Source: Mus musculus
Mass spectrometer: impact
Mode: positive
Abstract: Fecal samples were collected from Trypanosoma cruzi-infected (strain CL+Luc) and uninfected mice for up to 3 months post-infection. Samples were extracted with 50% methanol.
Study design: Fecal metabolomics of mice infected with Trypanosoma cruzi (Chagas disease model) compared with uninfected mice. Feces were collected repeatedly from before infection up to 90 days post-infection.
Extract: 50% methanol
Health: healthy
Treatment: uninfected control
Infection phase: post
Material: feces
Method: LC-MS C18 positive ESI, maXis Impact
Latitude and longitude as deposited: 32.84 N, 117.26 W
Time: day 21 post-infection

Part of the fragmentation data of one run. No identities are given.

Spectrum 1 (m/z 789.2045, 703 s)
> {99.0865, 4}
> {117.0951, 4}
> {417.2654, 5}
> {438.2919, 4}
> {446.2867, 5}
> {467.3109, 4}
> {475.3108, 5}
> {496.3319, 4}
> {504.3303, 4}
> {679.4598, 4}
> {725.8287, 5}
> {740.1791, 4}
> {740.5090, 7}
> {789.2073, 100}

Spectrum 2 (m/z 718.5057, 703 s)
> {117.0963, 74}
> {175.1367, 59}
> {380.2480, 51}
> {389.2535, 76}
> {409.2686, 73}
> {438.2893, 90}
> {447.2943, 91}
> {467.3119, 100}
> {496.3301, 75}
> {505.3375, 82}
> {525.3497, 55}
> {563.3789, 71}
> {621.4178, 69}
> {679.4600, 73}

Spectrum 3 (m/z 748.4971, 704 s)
> {725.4998, 94}
> {725.8340, 100}
> {726.1674, 58}
> {726.5018, 40}
> {726.8362, 16}
> {727.1702, 5}
> {744.8417, 7}
> {745.1753, 6}
> {745.5050, 6}
> {745.8399, 4}

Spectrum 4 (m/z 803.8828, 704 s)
> {117.0953, 7}
> {389.2569, 3}
> {438.2894, 3}
> {439.2836, 4}
> {447.2953, 4}
> {467.3080, 4}
> {468.3020, 4}
> {497.3276, 4}
> {555.3661, 3}
> {679.4611, 4}
> {725.5004, 4}
> {725.8331, 4}
> {737.5071, 4}
> {803.8838, 100}

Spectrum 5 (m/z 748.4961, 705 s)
> {725.4999, 94}
> {725.8340, 100}
> {726.1684, 75}
> {726.5020, 37}
> {726.8373, 13}
> {727.1711, 5}
> {744.8381, 9}
> {745.1775, 7}
> {745.5140, 6}
> {745.8346, 3}

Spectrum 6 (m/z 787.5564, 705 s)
> {99.0857, 59}
> {117.0966, 66}
> {175.1377, 87}
> {233.1794, 57}
> {438.2899, 63}
> {446.2862, 62}
> {505.3357, 60}
> {525.3526, 57}
> {533.3478, 54}
> {563.3762, 58}
> {679.4642, 61}
> {737.5027, 65}
> {740.1746, 83}
> {740.5117, 100}

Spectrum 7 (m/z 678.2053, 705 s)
> {226.9540, 7}
> {409.2670, 10}
> {438.2892, 13}
> {467.3105, 8}
> {496.3382, 10}
> {496.8399, 7}
> {518.3425, 7}
> {525.3518, 11}
> {554.3683, 10}
> {583.3954, 9}
> {612.4180, 7}
> {621.4207, 7}
> {669.4059, 7}
> {678.2052, 100}

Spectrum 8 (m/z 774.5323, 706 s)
> {117.0954, 6}
> {175.1383, 4}
> {438.2914, 5}
> {447.2948, 4}
> {467.3119, 4}
> {482.3153, 5}
> {511.3413, 4}
> {540.3603, 4}
> {709.4731, 4}
> {725.4991, 13}
> {725.8345, 18}
> {726.1691, 10}
> {726.5090, 5}
> {774.5316, 100}

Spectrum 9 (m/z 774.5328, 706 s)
> {117.0956, 5}
> {389.2544, 4}
> {424.2760, 4}
> {453.2966, 4}
> {467.3100, 4}
> {482.3161, 4}
> {482.8213, 3}
> {511.3354, 5}
> {725.4982, 11}
> {725.8334, 14}
> {726.1702, 8}
> {726.5043, 5}
> {767.5173, 3}
> {774.5340, 100}

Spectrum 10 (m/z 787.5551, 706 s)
> {175.1377, 89}
> {389.2519, 83}
> {409.2723, 85}
> {417.2657, 73}
> {446.2903, 90}
> {447.2935, 92}
> {467.3150, 78}
> {504.3313, 91}
> {533.3489, 89}
> {679.4620, 76}
> {725.5026, 77}
> {737.5073, 79}
> {740.5091, 100}
> {785.5200, 78}

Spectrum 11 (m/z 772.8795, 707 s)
> {175.1375, 30}
> {395.2543, 22}
> {438.2929, 25}
> {447.2948, 24}
> {453.2992, 27}
> {467.3133, 24}
> {482.3162, 23}
> {496.3333, 26}
> {511.3347, 27}
> {725.4973, 71}
> {725.8345, 100}
> {726.1669, 54}
> {726.5046, 29}
> {737.5061, 23}

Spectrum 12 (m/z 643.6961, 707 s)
> {373.2410, 40}
> {402.2553, 42}
> {431.2831, 40}
> {438.2929, 62}
> {453.2930, 43}
> {467.3133, 40}
> {504.3284, 41}
> {525.3551, 40}
> {547.8734, 36}
> {640.4147, 100}
> {640.9150, 79}
> {641.4261, 78}
> {641.6775, 40}
> {641.9336, 41}

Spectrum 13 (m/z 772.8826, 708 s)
> {117.0974, 33}
> {175.1366, 29}
> {424.2724, 27}
> {438.2916, 28}
> {453.2967, 34}
> {467.3145, 28}
> {482.3186, 26}
> {511.3344, 27}
> {725.4995, 69}
> {725.8353, 100}
> {726.1699, 49}
> {726.5085, 25}
> {737.5023, 32}
> {767.5121, 25}

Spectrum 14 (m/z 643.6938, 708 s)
> {380.2496, 28}
> {395.2550, 23}
> {409.2766, 24}
> {431.2888, 28}
> {432.2731, 25}
> {438.7915, 31}
> {460.3029, 27}
> {467.3196, 22}
> {489.3287, 31}
> {518.3427, 25}
> {640.4160, 91}
> {640.9131, 100}
> {641.4161, 58}
> {641.9129, 47}

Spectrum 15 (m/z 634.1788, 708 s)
> {90.9825, 3}
> {133.0936, 3}
> {158.9696, 15}
> {226.9569, 36}
> {424.2776, 3}
> {453.3003, 4}
> {475.3065, 3}
> {489.3242, 3}
> {569.3779, 4}
> {630.6722, 8}
> {631.1776, 3}
> {631.4094, 9}
> {632.4291, 3}
> {634.1796, 100}

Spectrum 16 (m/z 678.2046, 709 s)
> {117.0941, 12}
> {380.2491, 10}
> {438.2975, 16}
> {467.3059, 13}
> {496.3296, 11}
> {496.8306, 12}
> {525.3525, 11}
> {525.8511, 10}
> {554.3718, 13}
> {612.4133, 13}
> {659.2031, 11}
> {659.4446, 13}
> {675.9535, 13}
> {678.2015, 100}

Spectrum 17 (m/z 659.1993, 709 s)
> {645.1851, 5}
> {655.9390, 49}
> {656.1923, 100}
> {656.4423, 68}
> {656.6928, 40}
> {656.9454, 17}
> {657.1996, 7}
> {659.2011, 24}

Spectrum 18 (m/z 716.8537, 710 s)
> {117.0963, 29}
> {389.2540, 28}
> {409.2679, 35}
> {438.2913, 37}
> {438.7940, 26}
> {447.2968, 33}
> {467.3101, 37}
> {496.3306, 32}
> {505.3361, 38}
> {525.3522, 30}
> {714.4825, 61}
> {714.7310, 100}
> {714.9803, 83}
> {715.2269, 51}

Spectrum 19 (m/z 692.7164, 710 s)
> {117.0958, 8}
> {216.9266, 6}
> {226.9561, 7}
> {389.2488, 7}
> {439.2834, 6}
> {490.3164, 5}
> {504.3308, 5}
> {570.3790, 7}
> {583.3902, 6}
> {678.4530, 6}
> {689.2147, 12}
> {689.4580, 11}
> {689.7085, 9}
> {692.7135, 100}

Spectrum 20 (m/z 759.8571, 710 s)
> {117.0968, 4}
> {157.1273, 4}
> {409.2690, 8}
> {431.2822, 5}
> {438.2875, 6}
> {460.3015, 4}
> {467.3136, 4}
> {489.3199, 4}
> {496.3304, 4}
> {679.4642, 5}
> {740.1731, 10}
> {740.5103, 11}
> {740.8466, 6}
> {759.8581, 100}

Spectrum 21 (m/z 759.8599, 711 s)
> {99.0854, 4}
> {117.0960, 4}
> {380.2506, 4}
> {409.2723, 4}
> {431.2848, 5}
> {438.2924, 6}
> {460.3054, 4}
> {467.3136, 5}
> {489.3270, 4}
> {518.3443, 5}
> {740.1761, 6}
> {740.5090, 8}
> {740.8428, 4}
> {759.8573, 100}

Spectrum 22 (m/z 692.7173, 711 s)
> {117.0955, 8}
> {226.9557, 6}
> {233.1823, 6}
> {403.2533, 6}
> {467.3138, 5}
> {490.3152, 6}
> {496.3297, 6}
> {554.3767, 5}
> {555.3595, 6}
> {584.3922, 5}
> {621.4209, 6}
> {689.2112, 7}
> {689.4595, 11}
> {692.7145, 100}

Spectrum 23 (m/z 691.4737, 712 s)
> {117.0964, 48}
> {133.0902, 36}
> {175.1386, 54}
> {226.9547, 66}
> {424.2804, 43}
> {446.7907, 34}
> {482.3112, 33}
> {489.3241, 44}
> {519.3337, 33}
> {525.3539, 36}
> {671.2153, 32}
> {689.2107, 76}
> {689.4557, 100}
> {691.4683, 49}

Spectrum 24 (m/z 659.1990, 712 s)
> {409.2671, 3}
> {438.2892, 4}
> {467.3128, 3}
> {644.9313, 4}
> {645.1874, 6}
> {645.4388, 4}
> {655.9421, 51}
> {656.1906, 100}
> {656.4426, 74}
> {656.6941, 41}
> {656.9454, 24}
> {657.1968, 7}
> {659.2010, 36}

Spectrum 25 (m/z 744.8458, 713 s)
> {380.2517, 8}
> {409.2688, 7}
> {438.2891, 11}
> {447.2921, 8}
> {467.3103, 8}
> {496.3346, 8}
> {554.3724, 8}
> {725.5003, 61}
> {725.8354, 73}
> {726.1705, 45}
> {726.4999, 15}
> {741.1775, 17}
> {741.5145, 11}
> {744.8459, 100}

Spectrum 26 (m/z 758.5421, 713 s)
> {117.0968, 71}
> {175.1376, 57}
> {380.2512, 60}
> {389.2533, 58}
> {409.2694, 68}
> {431.2814, 89}
> {438.2904, 77}
> {467.3115, 70}
> {489.3219, 100}
> {496.3347, 70}
> {518.3453, 73}
> {547.3668, 59}
> {665.4457, 54}
> {679.4555, 57}

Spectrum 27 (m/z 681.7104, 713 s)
> {175.1377, 4}
> {403.2570, 4}
> {410.2619, 5}
> {461.2838, 5}
> {468.2998, 5}
> {504.3264, 4}
> {512.3276, 5}
> {591.3956, 5}
> {677.9523, 4}
> {678.2055, 12}
> {678.4437, 14}
> {678.7018, 10}
> {679.4583, 6}
> {681.7085, 100}

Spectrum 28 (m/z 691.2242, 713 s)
> {117.0958, 93}
> {175.1358, 100}
> {226.9551, 65}
> {380.2468, 67}
> {424.2728, 64}
> {439.2783, 83}
> {475.3118, 66}
> {504.3301, 72}
> {583.3950, 74}
> {583.8951, 64}
> {670.6985, 87}
> {670.9592, 69}
> {689.2095, 72}
> {689.4490, 93}

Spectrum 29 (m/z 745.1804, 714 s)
> {389.2534, 7}
> {409.2720, 7}
> {438.2919, 7}
> {447.2937, 7}
> {467.3097, 9}
> {496.3312, 9}
> {505.3349, 6}
> {621.4178, 6}
> {725.4992, 26}
> {725.8332, 28}
> {726.1690, 16}
> {726.5031, 7}
> {737.4996, 6}
> {745.1806, 100}

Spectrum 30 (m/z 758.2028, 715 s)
> {117.0969, 88}
> {175.1374, 86}
> {409.2680, 76}
> {431.2827, 74}
> {433.2786, 71}
> {438.2889, 87}
> {460.3014, 80}
> {467.3100, 90}
> {489.3253, 100}
> {496.3295, 75}
> {518.3472, 68}
> {665.4483, 68}
> {723.4821, 68}
> {737.5001, 64}

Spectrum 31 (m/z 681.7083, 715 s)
> {446.2871, 3}
> {468.3013, 5}
> {497.3263, 3}
> {512.3248, 3}
> {533.3439, 3}
> {540.3583, 4}
> {548.3557, 5}
> {570.3782, 4}
> {576.3923, 4}
> {591.3938, 4}
> {678.2170, 5}
> {678.4580, 7}
> {679.4509, 5}
> {681.7087, 100}

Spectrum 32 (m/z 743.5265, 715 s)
> {389.2534, 26}
> {409.2713, 26}
> {438.2918, 33}
> {467.3119, 26}
> {496.3334, 33}
> {525.3537, 31}
> {725.4977, 72}
> {725.8354, 77}
> {726.1667, 47}
> {737.5031, 31}
> {740.1743, 78}
> {740.5069, 100}
> {740.8448, 64}
> {741.1753, 30}

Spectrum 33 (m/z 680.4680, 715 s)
> {133.0911, 28}
> {419.2634, 27}
> {453.7946, 30}
> {468.8052, 26}
> {475.3079, 46}
> {526.3380, 29}
> {677.2126, 35}
> {677.4059, 100}
> {677.7077, 40}
> {677.9539, 72}
> {678.2046, 63}
> {678.4197, 55}
> {678.4508, 67}
> {678.7026, 39}

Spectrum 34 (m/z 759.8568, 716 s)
> {117.0962, 4}
> {402.2615, 4}
> {409.2697, 4}
> {431.2821, 5}
> {438.2906, 4}
> {447.2944, 3}
> {460.3047, 4}
> {467.3096, 4}
> {489.3232, 4}
> {496.3318, 4}
> {518.3461, 4}
> {547.3677, 4}
> {737.4991, 4}
> {759.8577, 100}

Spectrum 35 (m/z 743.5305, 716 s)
> {389.2532, 40}
> {409.2701, 58}
> {438.2896, 71}
> {467.3119, 67}
> {496.3318, 49}
> {505.3353, 45}
> {525.3536, 49}
> {679.4606, 50}
> {725.4994, 57}
> {725.8345, 80}
> {740.1745, 62}
> {740.2457, 39}
> {740.5079, 100}
> {740.8461, 56}

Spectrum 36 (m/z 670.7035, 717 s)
> {410.2614, 5}
> {439.2801, 5}
> {482.3192, 6}
> {497.3259, 4}
> {533.8542, 4}
> {548.3578, 4}
> {562.3633, 4}
> {584.3832, 4}
> {656.4336, 6}
> {667.2018, 20}
> {667.4468, 20}
> {667.6964, 6}
> {667.9570, 5}
> {670.7028, 100}

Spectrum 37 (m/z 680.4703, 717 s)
> {115.0806, 33}
> {117.0962, 50}
> {133.0912, 36}
> {439.2800, 32}
> {468.3032, 32}
> {482.3173, 35}
> {591.3898, 32}
> {677.4109, 100}
> {677.4620, 63}
> {677.7106, 42}
> {677.9566, 41}
> {678.2081, 48}
> {678.4099, 56}
> {678.4565, 51}

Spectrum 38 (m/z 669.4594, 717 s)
> {115.0807, 13}
> {158.9689, 25}
> {226.9558, 28}
> {504.3360, 14}
> {562.8669, 14}
> {665.9565, 65}
> {666.2117, 94}
> {666.4556, 100}
> {666.7085, 55}
> {666.9509, 60}
> {667.1981, 84}
> {667.4459, 63}
> {667.7026, 26}
> {667.9525, 18}

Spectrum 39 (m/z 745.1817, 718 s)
> {380.2504, 5}
> {409.2696, 7}
> {438.2909, 9}
> {447.2953, 6}
> {467.3113, 8}
> {496.3333, 7}
> {505.3380, 5}
> {525.3533, 6}
> {621.4205, 5}
> {679.4629, 5}
> {725.5024, 5}
> {725.8331, 5}
> {737.5023, 6}
> {745.1815, 100}

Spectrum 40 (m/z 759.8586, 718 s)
> {117.0959, 5}
> {402.2634, 3}
> {409.2698, 4}
> {431.2823, 4}
> {438.2921, 4}
> {447.2948, 4}
> {460.3023, 5}
> {460.8056, 3}
> {467.3120, 4}
> {489.3216, 4}
> {496.3315, 4}
> {518.3442, 4}
> {737.4990, 3}
> {759.8569, 100}

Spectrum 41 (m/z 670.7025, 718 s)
> {117.0982, 4}
> {395.2559, 4}
> {417.2675, 5}
> {446.2932, 6}
> {453.2978, 4}
> {475.3087, 5}
> {519.3405, 5}
> {533.3477, 5}
> {569.3793, 5}
> {642.4261, 4}
> {667.2053, 7}
> {667.4489, 5}
> {667.7017, 8}
> {670.7018, 100}

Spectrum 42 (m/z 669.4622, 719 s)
> {226.9530, 30}
> {417.2661, 19}
> {475.3122, 16}
> {482.3206, 17}
> {504.3280, 16}
> {555.3591, 15}
> {665.9583, 55}
> {666.2056, 100}
> {666.4616, 72}
> {666.7104, 58}
> {666.9501, 45}
> {667.2028, 64}
> {667.4528, 42}
> {667.7029, 19}

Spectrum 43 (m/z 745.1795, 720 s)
> {380.2498, 5}
> {389.2544, 5}
> {409.2700, 7}
> {438.2902, 9}
> {447.2943, 7}
> {467.3115, 9}
> {496.3334, 9}
> {505.3369, 5}
> {525.3518, 7}
> {554.3743, 5}
> {621.4177, 5}
> {679.4623, 6}
> {737.5033, 7}
> {745.1804, 100}

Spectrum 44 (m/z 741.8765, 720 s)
> {117.0959, 57}
> {380.2494, 52}
> {389.2523, 53}
> {409.2699, 72}
> {438.2906, 100}
> {447.2946, 65}
> {467.3111, 85}
> {467.8121, 54}
> {496.3307, 94}
> {525.3521, 65}
> {554.3724, 56}
> {621.4161, 53}
> {679.4607, 65}
> {737.5021, 63}

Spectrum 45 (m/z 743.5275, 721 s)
> {117.0961, 58}
> {380.2491, 54}
> {389.2535, 66}
> {409.2691, 83}
> {438.2895, 95}
> {447.2952, 80}
> {467.3093, 100}
> {496.3314, 85}
> {505.3343, 66}
> {525.3528, 68}
> {563.3759, 76}
> {621.4151, 69}
> {679.4602, 82}
> {737.5031, 91}

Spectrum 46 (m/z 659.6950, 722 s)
> {226.9519, 5}
> {388.2493, 6}
> {395.2516, 5}
> {409.2721, 6}
> {424.2718, 5}
> {438.2876, 4}
> {475.3113, 4}
> {482.3154, 5}
> {533.3485, 5}
> {612.4133, 5}
> {656.1909, 14}
> {656.4402, 15}
> {656.6974, 8}
> {659.6940, 100}

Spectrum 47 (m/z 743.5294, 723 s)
> {117.0962, 63}
> {380.2489, 60}
> {389.2536, 63}
> {409.2704, 84}
> {438.2898, 89}
> {447.2950, 76}
> {467.3114, 100}
> {496.3329, 84}
> {505.3361, 69}
> {525.3535, 65}
> {563.3786, 66}
> {621.4222, 66}
> {679.4612, 79}
> {737.5017, 82}

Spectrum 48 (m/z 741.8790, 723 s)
> {380.2492, 57}
> {389.2525, 58}
> {409.2709, 72}
> {438.2909, 100}
> {447.2936, 74}
> {467.3122, 99}
> {496.3313, 90}
> {505.3373, 58}
> {525.3537, 62}
> {554.3735, 58}
> {563.3772, 51}
> {621.4198, 56}
> {679.4609, 66}
> {737.5043, 69}

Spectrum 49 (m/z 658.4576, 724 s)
> {117.0972, 33}
> {175.1369, 37}
> {417.2668, 30}
> {446.2818, 28}
> {447.2950, 28}
> {511.3377, 37}
> {525.3539, 41}
> {526.3425, 32}
> {540.3589, 34}
> {655.9436, 72}
> {656.1898, 100}
> {656.4433, 96}
> {656.6961, 42}
> {656.9404, 37}

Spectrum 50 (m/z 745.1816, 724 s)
> {117.0960, 5}
> {380.2492, 6}
> {389.2545, 5}
> {409.2707, 8}
> {438.2904, 10}
> {447.2953, 7}
> {467.3115, 9}
> {496.3318, 7}
> {496.8338, 5}
> {525.3537, 6}
> {563.3766, 5}
> {679.4604, 7}
> {737.5014, 7}
> {745.1812, 100}

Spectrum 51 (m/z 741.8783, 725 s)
> {389.2523, 57}
> {409.2693, 79}
> {438.2908, 91}
> {447.2936, 68}
> {467.3108, 100}
> {467.8139, 53}
> {496.3323, 81}
> {505.3362, 57}
> {525.3529, 72}
> {554.3724, 57}
> {563.3774, 54}
> {621.4199, 52}
> {679.4605, 60}
> {737.5032, 74}

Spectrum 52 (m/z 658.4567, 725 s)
> {117.0965, 88}
> {226.9535, 58}
> {395.2513, 58}
> {439.2855, 73}
> {460.3005, 60}
> {511.3312, 64}
> {526.3493, 62}
> {555.8691, 56}
> {591.3915, 55}
> {621.4187, 56}
> {637.4194, 54}
> {655.9435, 88}
> {656.1932, 100}
> {656.4488, 70}

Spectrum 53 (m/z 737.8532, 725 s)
> {117.0961, 100}
> {175.1377, 79}
> {380.2487, 53}
> {389.2536, 80}
> {409.2700, 77}
> {438.2902, 89}
> {447.2929, 93}
> {467.3119, 99}
> {496.3319, 84}
> {505.3369, 78}
> {525.3539, 50}
> {563.3766, 61}
> {621.4194, 78}
> {679.4604, 79}

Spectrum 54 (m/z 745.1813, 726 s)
> {380.2486, 5}
> {389.2535, 6}
> {409.2695, 7}
> {438.2903, 10}
> {447.2935, 7}
> {467.3117, 9}
> {496.3320, 8}
> {505.3354, 6}
> {525.3527, 7}
> {554.3739, 5}
> {563.3773, 5}
> {679.4603, 7}
> {737.5013, 7}
> {745.1807, 100}

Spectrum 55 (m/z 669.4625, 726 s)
> {115.0810, 19}
> {117.0957, 26}
> {226.9546, 31}
> {409.2679, 24}
> {431.2853, 20}
> {447.2881, 21}
> {525.3566, 22}
> {621.4130, 24}
> {665.9541, 52}
> {666.2095, 82}
> {666.4604, 100}
> {666.7083, 56}
> {666.9478, 30}
> {667.2085, 21}

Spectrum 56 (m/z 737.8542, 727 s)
> {117.0962, 86}
> {175.1376, 73}
> {380.2495, 77}
> {389.2524, 76}
> {409.2693, 74}
> {438.2903, 97}
> {447.2938, 96}
> {467.3101, 100}
> {496.3311, 93}
> {505.3352, 89}
> {525.3531, 68}
> {563.3766, 90}
> {621.4190, 81}
> {679.4598, 93}

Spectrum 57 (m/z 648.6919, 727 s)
> {117.0945, 6}
> {226.9570, 7}
> {402.2599, 8}
> {409.2690, 6}
> {417.2668, 6}
> {431.2864, 6}
> {453.2934, 6}
> {496.3249, 7}
> {634.1762, 6}
> {634.4319, 6}
> {645.1847, 16}
> {645.4327, 9}
> {645.6837, 13}
> {648.6892, 100}

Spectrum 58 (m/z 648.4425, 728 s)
> {366.2333, 7}
> {424.2762, 5}
> {453.2974, 5}
> {460.3036, 5}
> {475.3072, 5}
> {496.3358, 6}
> {511.3343, 5}
> {547.3637, 5}
> {554.3745, 7}
> {644.9338, 6}
> {645.1857, 12}
> {645.4360, 18}
> {646.4385, 8}
> {648.4409, 100}

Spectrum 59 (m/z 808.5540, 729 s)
> {99.0857, 4}
> {117.0966, 5}
> {175.1372, 4}
> {438.2915, 5}
> {447.2947, 4}
> {467.3107, 4}
> {475.3070, 5}
> {504.3286, 4}
> {505.3349, 4}
> {533.3541, 4}
> {562.3694, 3}
> {621.4203, 3}
> {679.4659, 4}
> {808.5567, 100}

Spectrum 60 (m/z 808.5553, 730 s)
> {117.0961, 5}
> {157.1267, 4}
> {233.1791, 4}
> {438.2885, 5}
> {446.2868, 5}
> {447.2933, 5}
> {467.3110, 4}
> {475.3072, 5}
> {533.3522, 4}
> {533.8517, 4}
> {562.3702, 4}
> {620.4165, 4}
> {737.5065, 4}
> {808.5560, 100}
